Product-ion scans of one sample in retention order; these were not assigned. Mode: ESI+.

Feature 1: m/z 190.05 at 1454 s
175.0104	17
174.1131	5
172.9934	14
172.0500	18
162.1315	18
161.0825	5
148.9394	100
148.1302	12
147.0747	8
128.0750	6

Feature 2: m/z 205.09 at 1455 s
188.1015	9
186.9961	29
177.1205	20
169.0242	8
164.0923	9
163.0762	13
161.1366	4
159.0790	4
148.9432	100
126.9275	9

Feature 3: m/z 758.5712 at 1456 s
741.6379	12
740.9518	100
703.0037	15
698.5555	12
695.5182	14
671.2821	14
641.2797	11
613.4767	15
533.4700	15
435.3086	33

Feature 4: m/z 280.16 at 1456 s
263.0925	12
262.0200	22
252.3022	4
245.2871	6
235.2273	5
234.1835	4
205.8866	100
204.8991	33
150.0475	11
148.8878	17

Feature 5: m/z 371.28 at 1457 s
371.2760	100
354.1403	7
353.1333	25
352.1115	5
335.1554	5
329.2275	4
328.3150	4
326.0409	4
325.2131	6
313.0439	3

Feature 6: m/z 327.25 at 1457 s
310.2793	13
309.2010	100
299.2088	11
285.1819	7
282.1587	7
281.1459	8
267.1469	12
259.0875	6
257.1127	6
227.1809	7

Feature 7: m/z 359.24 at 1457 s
342.3315	13
341.0929	100
323.1696	11
315.3209	18
313.2418	7
309.2594	20
301.2082	12
251.2551	7
199.1992	7
188.1604	8

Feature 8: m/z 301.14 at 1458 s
283.1004	100
282.1445	7
273.1269	13
272.1890	7
269.2018	15
259.0529	9
257.0865	16
256.0324	9
255.1127	20
229.0905	7

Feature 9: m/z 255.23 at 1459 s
238.0291	11
237.0590	54
227.1037	10
219.1780	8
211.0627	5
209.1160	100
195.1665	11
191.0916	49
185.0970	6
173.1056	5

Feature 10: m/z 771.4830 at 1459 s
754.0300	27
753.0424	66
713.3761	53
685.5024	99
645.5411	64
581.3224	39
531.1993	43
507.1876	100
479.2576	36
453.2037	37

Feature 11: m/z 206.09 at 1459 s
191.1148	36
188.8470	36
188.0384	100
178.1467	49
169.8566	19
164.9700	32
164.0798	40
159.9986	19
150.0454	76
148.9980	21

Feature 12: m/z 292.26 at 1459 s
275.1945	9
274.1570	25
265.1382	4
264.1882	5
256.1098	4
248.2179	5
247.1077	6
246.2337	3
232.1483	3
219.1285	100

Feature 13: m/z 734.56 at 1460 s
717.3868	59
716.5922	79
715.8655	37
690.4539	66
608.3744	49
562.3155	51
502.3496	100
368.1151	96
355.4176	45
335.9698	36

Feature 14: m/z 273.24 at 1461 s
256.0257	20
255.1277	100
245.2231	17
231.1250	10
230.2702	14
229.1057	8
214.2270	11
213.1556	9
203.0885	9
183.0911	8

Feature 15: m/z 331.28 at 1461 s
314.1496	5
313.1665	100
295.2473	9
287.1122	4
286.0215	3
285.3396	4
281.1173	4
271.0569	2
269.1800	2
233.1347	2

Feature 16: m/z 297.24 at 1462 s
280.2247	11
279.1361	100
270.1775	6
265.1566	6
261.1624	6
256.1252	5
255.1269	6
253.1902	7
251.1858	10
183.1596	13

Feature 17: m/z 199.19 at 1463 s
180.9937	100
171.0264	45
162.9207	21
156.9835	24
153.0270	21
138.9416	27
121.9575	18
108.0552	24
97.0072	18
80.9263	32

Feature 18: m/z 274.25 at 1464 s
260.1955	11
257.2043	21
256.0975	100
246.0916	11
238.2780	19
232.0938	19
230.0434	23
229.2388	21
214.8493	15
214.0373	11

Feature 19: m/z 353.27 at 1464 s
336.1730	12
335.0997	100
326.3551	6
321.2011	8
316.9535	6
311.2136	18
309.1929	17
308.3645	6
307.0860	9
294.1414	7

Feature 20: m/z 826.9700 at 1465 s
783.5502	100
780.4319	52
762.5061	53
758.9371	86
747.5882	56
672.7544	67
621.9890	61
547.6873	83
506.3064	72
498.4274	75

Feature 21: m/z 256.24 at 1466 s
238.0724	37
228.1929	12
220.2775	8
214.1582	8
211.1837	7
210.1489	100
209.0784	33
200.0056	7
192.0931	58
191.1679	14

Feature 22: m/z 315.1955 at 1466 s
298.1277	11
297.0568	100
279.1540	7
273.0785	10
269.1796	12
259.1180	8
241.0889	28
229.2322	18
211.0596	8
185.0200	8

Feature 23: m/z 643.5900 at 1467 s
625.8384	36
625.1733	100
611.0526	15
607.3762	26
586.3293	17
579.3801	19
567.4180	18
515.0107	15
393.9967	29
335.1130	16

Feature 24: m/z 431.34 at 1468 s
414.2886	14
413.2511	100
412.3813	5
403.3169	4
394.7462	3
389.3922	4
388.3118	5
362.9695	7
315.1417	3
303.3410	5

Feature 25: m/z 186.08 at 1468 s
168.0257	100
157.9751	6
144.0834	32
142.1037	4
140.0208	9
137.9138	12
129.9792	6
126.8975	7
125.9663	23
116.0467	7

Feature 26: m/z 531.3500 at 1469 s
514.1837	17
513.2330	100
495.4335	17
487.4576	27
486.4227	28
485.0962	41
472.9221	35
471.3088	21
460.2906	26
331.3080	28

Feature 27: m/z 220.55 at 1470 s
204.0990	40
203.0579	100
202.0659	92
193.0116	22
191.9480	24
179.0683	34
178.1376	58
177.2003	23
174.1347	34
161.0923	20

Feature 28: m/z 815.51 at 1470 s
797.3880	67
770.0428	69
755.5735	64
753.3903	61
751.2587	49
733.0969	66
730.1526	100
720.4700	48
655.4749	48
495.2423	56

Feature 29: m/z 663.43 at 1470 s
644.8020	100
635.4566	64
620.3719	39
618.8791	33
617.1611	34
582.6633	45
576.4415	29
550.9781	29
419.2257	29
333.2203	36

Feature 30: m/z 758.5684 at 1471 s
739.9210	52
715.0859	74
713.5648	62
703.7217	82
701.8607	58
613.2127	100
543.4344	53
510.2927	58
470.0927	63
443.2141	50

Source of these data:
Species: Ircinia campana
MS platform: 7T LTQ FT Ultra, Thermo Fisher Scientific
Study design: Dissolved organic matter in reef seawater was profiled to test how sponge metabolism changes its composition. Seawater entering (inhalant) and exiting (exhalent) two Caribbean sponge species was compared with off reef seawater.
Sample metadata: material: seawater dissolved organic matter extract; setting: near-shore hard bottom reef; treatment: exhalent seawater; method: reverse phase LC, positive ESI, FT-ICR
Dataset: MetaboLights MTBLS281 - GNPS Sponge exhalent seawater contains a unique chemical profile of dissolved organic matter
